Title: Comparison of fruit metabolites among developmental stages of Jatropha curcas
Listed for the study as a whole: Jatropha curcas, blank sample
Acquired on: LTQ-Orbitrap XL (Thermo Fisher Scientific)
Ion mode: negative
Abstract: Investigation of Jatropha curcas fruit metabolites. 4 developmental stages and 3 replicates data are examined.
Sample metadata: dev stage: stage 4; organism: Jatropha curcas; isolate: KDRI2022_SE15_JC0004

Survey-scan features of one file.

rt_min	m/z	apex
7.46	189.040	8.6e4
7.48	158.046	1.2e5
7.48	246.967	1.1e5
7.48	225.057	8.7e4
7.48	610.989	8.7e4
7.48	237.025	8.6e4
7.51	426.021	2.4e5
7.51	165.040	1.6e5
7.51	199.019	8.4e4
7.54	260.965	3.2e5
7.54	230.981	1.6e5
7.54	268.937	1.0e5
7.54	432.942	8.7e4
7.57	135.030	8.5e4
7.60	476.968	5.3e5
7.65	747.408	6.0e5
7.68	500.133	1.0e5
7.71	289.017	4.8e5
7.74	423.025	8.9e4
7.74	648.945	8.7e4
7.76	133.011	4.1e5
7.76	964.343	3.8e5
7.79	439.003	1.6e5
7.82	133.017	2.9e5
7.82	454.975	1.6e5
7.82	460.994	1.2e5
7.82	133.026	8.0e4
7.88	748.412	2.6e5
7.88	290.993	2.1e5
7.88	965.345	1.3e5
7.90	455.103	1.6e5
7.93	607.171	1.5e5
7.93	777.192	1.2e5
7.93	114.999	7.9e4
8.10	374.996	4.5e5
8.10	337.040	4.2e5
8.10	482.122	9.9e4
8.13	216.975	2.3e5
8.13	520.078	1.6e5
8.13	225.057	7.5e4
